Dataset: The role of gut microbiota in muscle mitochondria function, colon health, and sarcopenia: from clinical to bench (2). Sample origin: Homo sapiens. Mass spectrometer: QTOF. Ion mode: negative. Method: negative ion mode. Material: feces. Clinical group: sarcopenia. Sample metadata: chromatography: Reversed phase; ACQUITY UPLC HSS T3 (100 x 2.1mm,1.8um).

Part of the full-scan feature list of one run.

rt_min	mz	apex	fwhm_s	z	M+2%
0.26	327.921	2.4e2	4	-	-
0.27	447.917	2.8e2	4	-	-
0.34	155.977	2.6e2	5	-	-
0.38	103.977	3.4e2	7	-	-
0.38	628.870	2.9e2	7	-	-
0.47	103.977	3.4e2	9	-	-
0.48	155.977	3.2e2	9	-	-
0.51	327.920	2.7e2	8	-	-
0.57	197.962	3.5e2	11	-	-
0.58	628.871	3.7e2	7	-	-
0.62	299.906	3.7e2	16	-	-
0.62	197.962	3.2e2	3	-	-
0.68	523.016	1.2e3	1	-	-
0.68	162.940	1.2e3	2	-	-
0.68	301.976	8.9e2	6	-	-
0.68	134.961	3.2e2	3	-	-
0.69	143.991	1.2e3	5	-	-
0.69	287.109	8.1e2	6	-	-
0.69	463.007	5.3e2	3	-	-
0.69	481.955	5.2e2	2	-	-
0.70	497.931	1.2e3	2	-	-
0.70	243.075	9.8e2	3	-	-
0.70	576.958	7.4e2	3	-	-
0.70	674.935	5.8e2	2	-	-
0.70	320.995	4.5e2	3	-	-
0.70	453.895	4.3e2	2	-	-
0.70	499.926	4.2e2	2	-	-
0.71	238.993	1.1e3	3	-	-
0.71	532.924	1.0e3	2	-	-
0.71	646.874	9.9e2	2	-	-
0.71	354.942	9.4e2	2	-	-
0.71	452.919	8.9e2	2	-	-
0.71	690.908	8.7e2	2	-	-
0.71	630.901	7.2e2	2	-	-
0.71	692.907	5.0e2	2	-	-
0.71	510.933	4.7e2	2	-	-
0.71	418.972	4.3e2	2	-	-
0.71	483.062	3.1e2	2	-	-
0.71	203.104	3.0e2	2	-	-
0.72	330.869	9.7e2	2	-	-
0.72	276.928	7.3e2	4	-	-
0.72	314.895	6.2e2	2	-	-
0.72	322.080	4.8e2	2	-	-
0.72	277.974	1.2e3	2	-	-
0.72	98.957	6.7e2	4	-	-
0.72	284.125	6.5e2	2	-	-
0.72	382.007	6.5e2	6	-	-
0.72	734.943	6.1e2	5	1	-
0.72	267.962	6.0e2	5	-	-
0.72	383.003	5.5e2	6	-	-
0.72	374.904	3.7e2	3	-	-
0.72	227.102	3.3e2	3	-	-
0.72	161.010	2.7e2	3	-	-
0.73	357.940	8.4e2	2	-	-
0.73	238.003	7.5e2	2	-	-
0.73	210.008	6.8e2	2	-	-
0.73	104.036	6.5e2	6	-	-
0.73	214.021	6.5e2	4	-	-
0.73	275.959	4.9e2	3	-	-
0.74	441.013	1.3e3	3	1	-
0.74	116.973	1.1e3	4	-	-
0.74	140.035	1.1e3	3	-	-
0.74	303.997	4.9e2	2	-	-
0.74	261.961	4.4e2	2	-	-
0.75	411.010	9.2e2	2	-	-
0.75	219.977	8.8e2	2	-	-
0.75	135.921	6.7e2	2	-	-
0.75	132.991	6.3e2	2	-	-
0.76	257.934	9.8e2	2	-	-
0.76	274.958	8.9e2	3	-	-
0.76	262.075	6.7e2	3	-	-
0.76	360.051	6.4e2	3	-	-
0.76	194.956	5.7e2	2	-	-
0.76	158.037	5.7e2	5	-	-
0.76	276.956	5.4e2	2	-	-
0.76	456.991	5.2e2	2	-	-
0.76	216.035	4.6e2	2	-	-
0.76	193.996	4.4e2	2	-	-
0.76	78.959	4.4e2	3	-	-
0.76	244.015	3.8e2	2	-	-
0.77	470.911	1.1e3	4	-	-
0.77	134.944	1.1e3	4	-	-
0.77	372.934	9.0e2	5	-	-
0.77	472.908	7.5e2	4	-	-
0.77	326.013	7.5e2	3	-	-
0.77	554.968	6.5e2	5	-	-
0.77	168.029	6.1e2	6	-	-
0.77	210.016	4.5e2	2	-	-
0.77	173.013	4.4e2	7	-	-
0.77	302.003	4.4e2	5	-	-
0.77	187.010	3.3e2	3	-	-
0.77	174.088	1.2e3	6	-	-
0.77	314.980	1.1e3	3	-	-
0.77	412.956	8.2e2	3	-	-
0.77	435.053	8.1e2	3	-	-
0.77	510.933	7.9e2	2	-	-
0.77	328.899	5.2e2	5	-	-
0.77	266.004	4.4e2	2	-	-
0.77	423.989	4.2e2	2	-	-
0.77	236.992	4.0e2	2	-	-
0.78	452.919	1.1e3	2	-	-
0.78	354.943	9.0e2	2	-	-
0.78	238.993	8.3e2	2	-	-
0.78	594.931	7.9e2	2	-	-
0.78	690.908	7.8e2	2	-	-
0.78	379.955	7.5e2	2	-	-
0.78	477.932	6.1e2	2	-	-
0.78	497.955	4.8e2	2	-	-
0.78	243.075	4.5e2	2	-	-
0.78	272.065	4.2e2	2	-	-
0.79	214.049	1.1e3	2	-	-
0.79	499.106	4.4e2	2	-	-
0.80	223.138	9.6e2	3	-	-
0.80	159.078	9.3e2	4	-	-
0.80	212.032	6.1e2	2	-	-
0.80	154.062	6.0e2	8	-	-
0.80	149.102	5.4e2	3	-	-
0.80	258.081	4.8e2	2	-	-
0.80	167.082	4.6e2	2	-	-
0.81	130.088	1.3e3	3	-	-
0.81	146.083	1.0e3	2	-	-
0.81	284.072	9.3e2	2	-	-
0.81	145.063	4.2e2	3	-	-
0.81	228.062	4.1e2	5	-	-
0.82	71.015	8.8e2	5	-	-
0.82	100.041	7.7e2	5	-	-
0.82	80.039	7.4e2	2	-	-
0.82	142.051	7.3e2	5	-	-
0.82	223.082	6.0e2	3	-	-
0.82	118.051	5.1e2	4	-	-
0.82	83.014	4.2e2	4	-	-
0.82	244.094	1.2e3	2	-	-
0.82	179.057	1.1e3	6	-	-
0.82	113.025	1.1e3	5	-	-
0.82	544.187	1.0e3	2	-	-
0.82	406.147	8.3e2	2	-	-
0.82	203.103	8.2e2	3	-	-
0.82	231.099	7.3e2	2	-	-
0.82	232.953	7.2e2	3	-	-
0.82	318.129	6.5e2	5	-	-
0.82	217.081	5.7e2	3	-	-
0.82	217.119	5.1e2	3	-	-
0.82	94.031	4.7e2	3	-	-
0.82	165.023	4.5e2	2	-	-
0.82	122.025	4.1e2	4	-	-
0.83	225.007	1.2e3	3	-	-
0.83	73.030	1.0e3	3	-	-
0.83	256.059	9.2e2	3	-	-
0.83	117.020	8.1e2	3	-	-
0.83	112.041	8.1e2	3	-	-
0.83	377.084	7.3e2	3	-	-
0.83	220.082	6.3e2	3	-	-
0.83	526.177	6.3e2	2	-	-
0.83	280.104	5.7e2	3	-	-
0.83	187.035	5.4e2	3	-	-
0.83	97.030	4.3e2	3	-	-
0.83	186.040	4.2e2	3	-	-
0.83	293.088	4.2e2	3	-	-
0.83	218.066	4.0e2	3	-	-
0.83	155.003	3.8e2	2	-	-
0.83	211.027	3.1e2	2	-	-
0.84	221.067	1.2e3	4	-	-
0.84	175.025	1.2e3	3	-	-
0.84	251.077	1.1e3	4	-	-
0.84	216.088	1.1e3	3	-	-
0.84	151.007	1.0e3	4	-	-
0.84	177.040	1.0e3	3	-	-
0.84	145.014	9.9e2	3	-	-
0.84	114.020	9.3e2	2	-	-
0.84	133.015	9.0e2	3	-	-
0.84	197.011	8.9e2	4	-	-
0.84	242.075	8.7e2	3	-	-
0.84	245.114	8.6e2	3	-	-
0.84	256.093	8.0e2	2	-	-
0.84	131.035	8.0e2	4	-	-
0.84	214.082	7.8e2	2	-	-
0.84	457.119	7.6e2	4	-	-
0.84	156.031	7.3e2	2	-	-
0.84	210.008	7.0e2	3	-	-
0.84	187.072	6.9e2	4	-	-
0.84	359.074	6.6e2	3	-	-
0.84	237.061	6.4e2	3	-	-
0.84	262.092	5.4e2	2	-	-
0.84	272.082	5.0e2	3	-	-
0.84	367.123	4.8e2	3	-	-
0.84	155.036	4.8e2	3	-	-
0.84	309.083	4.8e2	3	-	-
0.84	191.020	4.2e2	3	-	-
0.84	677.176	4.2e2	2	-	-
0.84	105.020	4.0e2	5	-	-
0.84	303.119	3.8e2	3	-	-
0.84	207.051	3.8e2	2	-	-
0.84	329.064	3.4e2	3	-	-
0.84	144.032	2.8e2	3	-	-
0.85	333.095	1.3e3	3	-	-
0.85	183.016	1.3e3	3	-	-
0.85	246.098	1.3e3	2	-	-
0.85	140.035	1.2e3	10	-	-
0.85	161.045	1.1e3	6	-	-
0.85	300.083	1.0e3	3	-	-
0.85	132.067	9.6e2	2	-	-
0.85	230.067	9.2e2	4	-	-
0.85	495.181	8.3e2	2	-	-
0.85	210.991	8.1e2	4	-	-
0.85	139.007	7.6e2	4	-	-
0.85	356.030	7.3e2	5	-	-
0.85	437.128	7.2e2	2	-	-
0.85	182.997	6.8e2	3	-	-
0.85	323.097	6.6e2	3	-	-
0.85	190.071	6.3e2	2	-	-
0.85	216.053	6.1e2	4	-	-
0.85	459.171	6.1e2	2	-	-
0.85	186.077	5.8e2	13	-	-
0.85	289.141	5.8e2	2	-	-
0.85	233.067	5.7e2	2	-	-
0.85	955.968	5.0e2	6	-	-
0.85	159.031	5.0e2	5	-	-
0.85	192.982	4.3e2	6	-	-
0.85	213.007	4.3e2	2	-	-
0.85	57.035	4.3e2	3	-	-
0.85	321.082	4.2e2	3	-	-
0.85	419.115	4.1e2	2	-	-
0.86	99.009	1.2e3	5	-	-
0.86	238.003	1.0e3	2	-	-
0.86	317.098	8.5e2	2	-	-
0.86	279.038	8.1e2	3	-	-
0.86	240.063	5.3e2	2	-	-
0.86	170.045	5.2e2	8	-	-
0.86	127.004	5.2e2	2	-	-
0.86	170.997	4.8e2	4	-	-
0.87	144.066	9.5e2	4	-	-
0.87	462.145	7.6e2	2	-	-
0.87	259.963	7.5e2	4	-	-
0.87	148.044	3.3e2	3	-	-
0.87	100.077	6.5e2	2	-	-
0.88	162.940	5.5e2	3	-	-
0.88	180.066	4.3e2	7	-	-
0.88	155.046	3.3e2	3	-	-
0.88	108.020	3.1e2	2	-	-
0.89	361.988	1.3e3	2	-	-
0.89	397.008	1.2e3	2	-	-
0.89	291.989	1.1e3	11	-	-
0.89	157.036	8.9e2	3	-	-
0.89	206.974	8.0e2	4	-	-
0.89	178.979	7.1e2	2	-	-
0.89	301.026	6.4e2	2	-	-
0.89	303.998	4.9e2	2	-	-
0.89	284.064	3.9e2	2	-	-
0.89	377.966	3.4e2	3	-	-
0.89	263.994	3.0e2	3	-	-
0.89	250.980	2.7e2	3	-	-
0.90	192.958	1.2e3	2	-	-
0.90	348.986	8.7e2	2	-	-
0.90	173.012	8.6e2	3	-	-
0.90	267.944	5.9e2	4	-	-
0.90	179.955	5.0e2	4	-	-
0.90	145.966	3.1e2	2	-	-
0.91	194.956	5.7e2	6	-	-
0.91	119.947	5.2e2	7	-	-
0.91	335.044	4.9e2	3	-	-
0.91	167.909	3.3e2	3	-	-
0.92	169.017	1.3e3	4	-	-
0.92	141.017	6.8e2	6	-	-
0.92	222.952	4.9e2	13	-	-
0.92	221.025	4.2e2	5	-	-
0.92	225.932	7.4e2	13	-	-
0.92	178.951	5.2e2	5	-	-
0.92	121.923	4.4e2	12	-	-
0.92	243.990	3.8e2	7	-	-
0.93	122.025	8.0e2	4	-	-
0.93	78.035	6.5e2	4	-	-
0.93	178.953	3.9e2	4	-	-
0.93	287.049	3.8e2	8	-	-
0.94	186.040	6.1e2	5	-	-
0.94	209.949	5.2e2	5	-	-
0.94	184.885	3.7e2	5	-	-
0.94	215.056	3.0e2	3	-	-
0.95	82.955	3.4e2	4	-	-
0.95	245.896	3.2e2	6	-	-
0.96	133.051	5.6e2	6	-	-
0.96	179.002	5.4e2	3	-	-
0.96	243.897	4.7e2	9	-	-
0.96	148.036	4.1e2	3	-	-
0.96	100.077	3.3e2	4	-	-
0.97	78.959	8.7e2	35	-	-
0.97	222.992	5.2e2	8	-	-
0.97	160.044	4.4e2	6	-	-
0.97	117.020	3.4e2	8	-	-
0.97	225.007	3.3e2	4	-	-
0.97	129.056	2.9e2	5	-	-
0.97	177.845	2.8e2	2	-	-
0.97	210.008	2.6e2	5	-	-
0.97	130.088	1.2e3	4	-	-
0.97	115.004	5.2e2	16	-	-
0.97	236.023	4.2e2	8	-	-
0.97	258.992	3.9e2	3	-	-
0.97	167.002	3.8e2	3	-	-
0.97	147.946	3.1e2	3	-	-
0.98	197.808	1.3e3	3	-	-
0.98	221.848	1.1e3	3	-	-
0.98	133.015	3.9e2	6	-	-
0.98	161.045	3.7e2	5	-	-
0.98	142.051	3.1e2	4	-	-
0.99	299.893	3.7e2	2	-	-
0.99	301.890	3.0e2	2	-	-
1.00	95.062	1.1e3	2	-	-
1.00	184.063	6.1e2	8	-	-
1.00	102.031	6.1e2	12	-	-
1.01	254.070	4.5e2	5	-	-
1.01	393.893	4.1e2	19	-	-
1.02	319.048	4.3e2	8	-	-
1.02	174.077	4.2e2	9	-	-
1.02	981.016	4.0e2	12	-	-
1.02	283.929	3.6e2	4	-	-
1.02	119.037	3.9e2	5	-	-
1.02	241.002	3.7e2	6	-	-
1.02	152.083	3.4e2	3	-	-
1.03	165.913	9.2e2	12	-	-
1.03	221.025	4.8e2	2	-	-
1.03	232.975	4.1e2	12	-	-
1.03	207.967	3.3e2	4	-	-
1.04	130.943	6.1e2	13	-	-
1.04	179.013	5.1e2	3	-	-
1.04	194.958	3.2e2	4	-	-
1.04	167.909	3.1e2	6	-	-
1.06	119.947	3.4e2	3	-	-
1.07	201.889	7.0e2	4	-	-
1.07	203.886	4.3e2	9	-	-
1.08	259.816	5.4e2	3	-	-
1.09	179.841	8.3e2	5	-	-
1.09	223.847	7.2e2	3	-	-
1.09	184.885	3.6e2	3	-	-
1.10	201.802	1.3e3	3	-	-
1.10	177.845	1.1e3	2	-	-
1.10	187.109	7.8e2	3	-	-
1.10	209.949	5.0e2	2	-	-
1.10	158.847	4.9e2	3	-	-
1.10	157.863	3.4e2	2	-	-
1.11	176.837	1.3e3	2	-	-
1.11	462.146	1.3e3	2	-	-
1.11	148.043	1.3e3	2	-	-
1.11	140.010	1.0e3	2	-	-
1.11	133.015	4.6e2	6	-	-
1.11	173.093	4.6e2	2	-	-
1.11	241.003	4.1e2	5	-	-
1.12	189.041	1.1e3	2	-	-
1.12	134.047	9.2e2	2	-	-
1.12	133.051	8.6e2	3	-	-
1.12	82.954	8.2e2	4	-	-
1.12	250.093	7.6e2	2	-	-
1.12	217.120	6.8e2	3	-	-
1.12	215.056	6.5e2	2	-	-
1.12	399.005	5.5e2	4	-	-
1.12	170.045	5.3e2	3	-	-
1.12	238.987	5.1e2	11	-	-
1.12	495.182	4.3e2	2	-	-
1.12	97.961	4.2e2	7	-	-
1.12	230.066	3.4e2	2	-	-
1.13	258.958	8.7e2	2	-	-
1.13	222.992	7.3e2	5	-	-
1.13	292.103	7.2e2	3	-	-
1.13	258.991	6.7e2	2	-	-
1.13	191.055	6.4e2	3	-	-
1.13	100.077	6.4e2	2	-	-
1.13	457.118	5.1e2	3	-	-
1.13	192.981	3.6e2	11	-	-
1.13	336.104	3.1e2	2	-	-
1.14	281.036	1.1e3	3	-	-
1.14	116.054	1.1e3	2	-	-
1.14	273.146	5.4e2	2	-	-
1.14	231.135	4.0e2	5	-	-
1.15	367.927	1.2e3	2	-	-
1.15	169.018	8.2e2	4	-	-
1.15	369.924	7.0e2	2	-	-
1.15	178.037	6.0e2	5	-	-
1.15	405.900	5.7e2	2	-	-
1.15	319.049	4.3e2	3	-	-
1.15	110.024	3.9e2	2	-	-
1.16	179.002	6.6e2	4	-	-
1.16	317.099	5.4e2	6	-	-
1.16	165.913	4.6e2	4	-	-
1.16	200.056	8.1e2	5	-	-
1.16	177.077	7.8e2	4	-	-
1.16	335.044	6.2e2	4	-	-
1.17	245.114	5.5e2	6	-	-
1.17	215.103	3.4e2	9	-	-
1.18	174.077	8.5e2	5	-	-
1.18	240.999	3.9e2	2	-	-
1.18	147.067	3.9e2	2	-	-
1.18	241.070	3.3e2	2	-	-
1.19	113.061	1.0e3	3	-	-
1.19	83.050	6.8e2	3	-	-
1.19	301.973	5.5e2	2	-	-
1.19	289.999	4.9e2	5	-	-
1.19	323.901	4.8e2	2	-	-
1.19	332.020	4.7e2	2	-	-
1.19	263.913	4.5e2	4	-	-
1.19	279.015	3.9e2	3	-	-
1.19	258.953	3.3e2	2	-	-
1.20	113.025	7.2e2	6	-	-
